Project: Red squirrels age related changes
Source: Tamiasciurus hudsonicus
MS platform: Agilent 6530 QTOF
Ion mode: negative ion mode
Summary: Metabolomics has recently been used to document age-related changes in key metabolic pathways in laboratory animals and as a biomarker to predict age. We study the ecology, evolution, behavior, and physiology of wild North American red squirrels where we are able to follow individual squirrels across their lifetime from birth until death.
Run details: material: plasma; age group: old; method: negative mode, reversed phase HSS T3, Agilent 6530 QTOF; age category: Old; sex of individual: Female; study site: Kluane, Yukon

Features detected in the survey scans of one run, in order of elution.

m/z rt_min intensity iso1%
414.125 8.61 8.5e3 22
405.094 8.61 3.7e3 -
782.223 8.61 2.2e3 -
565.988 8.61 1.5e3 -
788.361 8.62 4.1e3 43
831.227 8.62 1.5e3 -
508.977 8.63 3.3e3 -
756.334 8.63 3.0e3 49
776.231 8.63 1.8e3 -
818.140 8.64 8.7e3 -
443.106 8.65 2.2e3 -
239.144 8.65 9.1e3 21
391.140 8.65 5.2e3 24
143.086 8.65 4.7e3 -
471.009 8.65 3.5e3 28
283.133 8.65 2.7e3 25
445.064 8.65 1.5e3 -
819.143 8.66 3.8e3 -
221.133 8.66 3.2e3 -
521.239 8.66 2.4e3 36
408.130 8.66 2.3e3 25
729.235 8.66 1.5e3 54
509.971 8.68 4.6e3 25
779.246 8.68 1.7e3 -
775.228 8.69 3.2e3 -
820.141 8.69 2.3e3 37
441.122 8.69 1.5e3 -
475.092 8.70 4.3e3 27
781.217 8.70 4.1e3 46
175.097 8.70 2.3e3 -
771.217 8.70 2.0e3 48
481.110 8.71 4.5e3 25
473.007 8.72 2.5e3 -
783.183 8.72 1.5e3 -
157.086 8.73 3.0e3 15
187.098 8.73 1.8e3 -
204.067 8.76 6.9e3 16
145.086 8.85 2.6e3 -
219.123 8.86 3.4e3 -
151.040 8.86 1.9e3 -
217.108 8.88 3.1e3 -
207.836 8.88 2.7e3 -
236.092 8.89 4.0e3 22
255.822 8.89 2.8e3 -
413.076 8.90 8.6e3 22
211.060 8.90 2.1e3 -
257.819 8.91 2.7e3 -
359.128 8.91 1.8e3 26
164.927 8.95 1.8e3 -
205.839 8.95 2.6e3 -
309.044 9.04 4.1e3 22
159.102 9.05 6.9e3 11
407.107 9.05 3.0e3 20
477.108 9.05 2.3e3 36
717.290 9.06 9.2e3 44
483.125 9.06 3.5e3 27
473.092 9.06 3.1e3 -
473.023 9.07 2.9e3 29
509.990 9.07 2.0e3 29
785.233 9.07 1.9e3 -
405.111 9.08 9.4e3 21
507.994 9.08 1.9e3 -
134.866 9.13 1.9e3 -
179.042 9.28 1.6e3 -
363.179 9.29 1.5e3 -
529.264 9.33 1.5e3 33
468.200 9.38 6.2e3 24
262.112 9.41 8.6e3 15
297.099 9.43 2.5e3 -
349.107 9.46 2.9e3 20
313.130 9.46 2.1e3 -
199.097 9.49 3.8e3 22
229.108 9.51 4.0e3 -
512.226 9.51 1.8e3 -
369.120 9.55 2.8e3 23
180.065 9.55 1.6e3 -
309.077 9.56 8.6e3 21
345.135 9.57 2.5e3 33
207.039 9.61 2.1e3 -
274.111 9.61 1.6e3 28
804.850 9.67 3.2e3 74
175.097 9.69 2.4e3 -
145.086 9.70 1.6e3 -
116.071 9.72 2.4e3 -
255.822 9.73 3.3e3 -
754.327 9.74 2.2e3 94
230.082 9.77 2.4e3 -
186.113 9.78 1.7e3 -
245.150 9.80 4.9e3 -
229.119 9.80 2.0e3 -
217.108 9.86 6.3e3 12
252.052 9.86 4.1e3 -
203.127 9.86 1.6e3 -
145.086 9.91 1.6e3 -
186.113 9.92 1.9e3 -
164.927 9.92 1.8e3 -
238.072 9.96 5.1e3 -
207.051 9.98 1.5e3 -
185.082 10.06 1.5e3 -
281.083 10.10 6.2e3 21
254.068 10.11 2.1e3 -
523.218 10.14 2.1e3 39
482.216 10.14 2.1e3 -
207.836 10.16 3.3e3 -
257.101 10.21 1.5e3 -
387.121 10.23 1.5e3 -
187.097 10.25 4.3e3 14
275.150 10.26 2.8e3 -
143.107 10.26 5.2e3 11
211.025 10.30 1.6e3 -
213.074 10.31 1.5e3 -
321.155 10.35 2.6e3 13
628.800 10.36 2.0e3 67
185.081 10.39 5.7e3 -
261.134 10.56 1.6e3 -
245.139 10.58 1.6e3 -
265.851 10.60 1.5e3 -
275.149 10.61 2.7e3 30
413.076 10.61 1.7e3 35
413.072 10.62 2.1e3 28
203.129 10.63 1.9e3 -
247.022 10.65 2.2e3 -
179.036 10.66 8.7e3 12
242.945 10.66 1.6e3 -
236.994 10.67 1.7e3 -
473.146 10.71 4.8e3 27
205.839 10.71 3.7e3 -
361.152 10.71 2.3e3 -
243.123 10.74 2.3e3 -
525.234 10.76 3.2e3 37
254.067 10.77 3.7e3 -
487.305 10.82 2.1e3 28
155.071 10.84 1.7e3 -
309.080 10.84 1.6e3 -
313.131 10.86 5.6e3 21
219.847 10.86 1.8e3 -
363.182 10.91 2.0e3 -
160.842 10.92 5.0e3 -
425.146 10.92 3.3e3 20
164.836 10.92 1.5e3 -
277.068 10.94 2.7e3 -
276.994 10.94 1.8e3 -
413.151 10.94 1.8e3 -
397.183 10.95 7.4e3 20
223.075 10.95 5.5e3 15
245.056 10.95 3.7e3 -
125.097 10.95 3.5e3 -
347.939 10.95 2.4e3 -
271.050 10.95 2.3e3 -
267.039 10.95 1.9e3 -
441.153 10.95 1.5e3 -
311.962 10.96 4.2e3 14
419.166 10.96 3.2e3 20
431.210 10.96 2.4e3 24
349.937 10.96 1.8e3 -
162.839 10.97 5.1e3 -
162.056 10.99 2.5e3 19
149.060 11.02 2.3e3 -
486.210 11.03 2.1e3 -
242.944 11.05 1.5e3 -
231.123 11.11 5.5e3 15
321.135 11.13 2.0e3 -
275.150 11.13 1.8e3 -
178.051 11.16 8.2e3 21
134.061 11.16 1.6e3 -
203.128 11.23 4.9e3 17
359.170 11.23 3.5e3 -
271.116 11.25 1.7e3 -
200.129 11.31 1.6e3 -
423.202 11.33 3.4e3 -
413.174 11.34 3.9e3 21
282.135 11.36 2.2e3 -
482.216 11.39 3.3e3 26
140.986 11.43 3.4e3 -
445.191 11.45 4.8e3 -
207.050 11.47 1.4e3 -
219.846 11.51 1.5e3 -
524.227 11.52 3.6e3 -
177.055 11.55 1.5e3 -
241.106 11.57 1.7e3 -
243.123 11.58 7.9e3 13
193.086 11.61 3.1e3 16
199.098 11.62 2.5e3 -
427.179 11.64 3.8e3 27
525.236 11.64 3.8e3 30
345.155 11.70 6.1e3 23
293.047 11.71 1.7e3 -
829.305 11.71 6.7e3 52
243.123 11.72 6.0e3 19
829.807 11.74 6.0e3 -
227.128 11.75 1.5e3 -
157.086 11.76 1.9e3 -
509.239 11.76 1.5e3 42
527.249 11.76 3.0e3 38
178.050 11.78 3.8e3 -
830.807 11.78 1.8e3 -
293.051 11.79 2.2e3 -
207.930 11.80 1.5e3 -
263.098 11.85 1.5e3 -
203.128 11.86 3.0e3 14
263.094 11.90 2.3e3 -
261.090 11.91 5.5e3 20
225.113 11.91 3.5e3 12
271.119 11.92 3.6e3 19
345.155 11.94 3.8e3 28
229.110 11.94 2.5e3 -
227.126 11.95 3.8e3 -
229.158 11.95 1.5e3 -
228.158 11.96 8.0e3 -
296.147 11.97 1.7e3 -
245.138 11.98 2.3e3 -
427.180 12.00 5.4e3 26
273.168 12.01 4.5e3 17
130.087 12.01 2.0e3 -
381.109 12.03 4.4e3 21
279.068 12.04 3.0e3 -
219.848 12.06 1.6e3 -
457.112 12.07 6.8e3 23
411.108 12.07 2.4e3 26
373.154 12.07 1.5e3 -
447.084 12.08 3.3e3 27
183.102 12.08 2.1e3 17
525.233 12.10 1.5e3 -
347.152 12.12 4.5e3 25
228.125 12.15 2.0e3 -
263.106 12.16 1.5e3 -
197.117 12.17 1.6e3 -
301.129 12.23 1.7e3 -
273.168 12.24 3.2e3 -
225.107 12.24 2.1e3 -
157.087 12.27 8.0e3 -
427.165 12.28 2.3e3 22
225.112 12.31 5.1e3 18
199.097 12.32 7.7e3 14
169.087 12.32 5.1e3 13
525.234 12.38 2.2e3 28
132.868 12.39 1.8e3 -
219.847 12.42 1.6e3 -
213.113 12.43 5.6e3 -
341.126 12.43 2.8e3 -
171.102 12.45 2.8e3 -
227.127 12.47 1.7e3 -
130.950 12.48 1.6e3 -
331.172 12.50 1.6e3 -
179.106 12.51 1.5e3 -
527.249 12.54 4.1e3 32
265.851 12.54 1.7e3 -
241.110 12.55 2.2e3 -
178.977 12.56 2.5e3 -
230.085 12.57 2.2e3 -
225.113 12.60 1.7e3 -
171.102 12.62 8.8e3 12
243.124 12.62 2.3e3 22
413.148 12.62 1.9e3 -
413.143 12.64 2.0e3 -
166.087 12.65 1.5e3 -
541.265 12.70 1.4e3 -
525.234 12.71 2.0e3 29
239.127 12.71 1.5e3 23
219.847 12.76 1.6e3 -
207.931 12.76 1.5e3 -
527.249 12.77 2.4e3 45
301.132 12.77 1.8e3 -
373.151 12.78 3.5e3 25
507.224 12.79 6.2e3 31
511.254 12.87 2.0e3 27
301.135 12.87 1.9e3 -
229.143 12.89 1.6e3 -
215.869 12.92 1.9e3 -
225.074 12.95 2.1e3 -
385.170 12.96 4.2e3 26
329.160 12.97 2.3e3 -
171.102 12.98 3.1e3 -
319.134 12.98 2.1e3 -
301.131 12.99 1.6e3 -
273.168 13.00 2.1e3 -
173.118 13.01 2.5e3 -
134.866 13.01 1.7e3 -
227.128 13.02 4.6e3 17
236.096 13.03 4.0e3 -
333.155 13.07 2.1e3 -
423.200 13.08 1.6e3 28
313.165 13.11 1.5e3 -
511.254 13.12 3.8e3 31
242.946 13.12 1.6e3 -
130.949 13.13 1.7e3 -
507.224 13.14 3.5e3 33
331.155 13.16 2.6e3 -
223.096 13.17 2.3e3 -
134.868 13.17 1.7e3 -
385.186 13.18 5.3e3 22
209.096 13.20 4.7e3 -
537.234 13.20 3.6e3 43
141.091 13.22 2.7e3 -
190.928 13.22 2.1e3 -
273.135 13.24 1.7e3 -
227.090 13.29 1.6e3 -
281.137 13.32 1.6e3 -
279.134 13.32 1.5e3 -
317.117 13.32 4.0e3 25
327.145 13.33 2.0e3 -
213.113 13.34 2.0e3 -
217.864 13.36 1.6e3 -
225.110 13.40 2.3e3 -
297.103 13.40 2.2e3 -
185.117 13.41 4.0e3 13
229.108 13.42 6.3e3 17
255.123 13.42 2.8e3 -
209.834 13.42 1.6e3 -
427.167 13.43 1.7e3 -
227.128 13.45 3.9e3 18
257.819 13.46 3.3e3 -
171.102 13.47 4.5e3 15
127.113 13.48 4.1e3 -
265.852 13.48 1.5e3 -
293.106 13.49 3.6e3 15
207.934 13.50 2.4e3 -
205.941 13.50 2.4e3 -
203.129 13.52 1.7e3 -
429.214 13.53 1.6e3 -
523.219 13.55 1.7e3 -
197.117 13.56 2.3e3 -
411.238 13.57 6.4e3 25
530.279 13.57 2.1e3 37
401.209 13.57 3.7e3 26
405.192 13.59 9.2e3 25
273.169 13.59 1.6e3 -
422.182 13.60 1.6e3 28
207.836 13.61 4.1e3 -
257.139 13.64 3.0e3 22
331.936 13.66 1.9e3 -
237.075 13.67 5.2e3 13
239.092 13.67 4.9e3 14
125.097 13.67 4.2e3 -
279.135 13.67 2.2e3 -
173.117 13.67 1.8e3 -
227.045 13.67 2.3e3 -
229.057 13.67 2.0e3 -
623.332 13.68 1.6e3 36
199.133 13.70 2.2e3 -
359.172 13.71 4.0e3 17
163.076 13.72 5.0e3 13
149.060 13.72 1.9e3 -
309.902 13.72 1.9e3 -
311.900 13.74 2.1e3 -
509.239 13.74 1.6e3 -
217.048 13.75 2.2e3 19
134.867 13.75 1.7e3 -
349.188 13.76 1.5e3 25
187.134 13.78 1.8e3 -
197.118 13.78 1.6e3 -
525.236 13.79 2.4e3 33
513.270 13.79 2.3e3 34
327.147 13.80 1.9e3 -
193.090 13.81 3.6e3 -
387.201 13.81 2.5e3 22
281.136 13.82 1.7e3 -
271.154 13.86 1.7e3 -
213.113 13.89 4.7e3 -
303.145 13.89 2.4e3 -
411.089 13.92 1.6e3 -
385.188 13.93 2.2e3 31
219.845 13.95 1.5e3 -
134.866 13.96 1.9e3 -
623.330 13.96 1.6e3 -
287.150 13.99 1.7e3 -
513.270 14.01 2.2e3 34
331.190 14.03 2.0e3 -
508.230 14.03 2.0e3 -
424.198 14.04 4.8e3 28
475.195 14.04 1.8e3 22
208.061 14.05 5.1e3 -
493.154 14.05 2.2e3 34
229.144 14.09 3.4e3 20
209.115 14.11 2.8e3 -
389.140 14.11 2.1e3 25
247.087 14.12 1.6e3 -
493.244 14.13 4.0e3 33
343.144 14.13 1.6e3 -
509.238 14.15 2.6e3 -
157.087 14.16 8.4e3 10
269.839 14.16 1.5e3 -
225.112 14.17 5.4e3 15
239.128 14.17 3.8e3 -
349.199 14.17 1.5e3 -
197.118 14.18 3.6e3 14
219.847 14.18 1.9e3 -
209.109 14.19 1.7e3 -
257.139 14.20 2.2e3 -
134.865 14.20 1.8e3 -
257.819 14.22 3.6e3 -
218.083 14.22 1.5e3 -
359.171 14.30 8.1e3 20
223.132 14.31 2.2e3 27
269.840 14.31 1.5e3 -
199.133 14.33 2.7e3 -
213.113 14.35 5.0e3 14
479.177 14.35 2.1e3 -
242.946 14.36 1.6e3 -
433.201 14.37 1.5e3 -
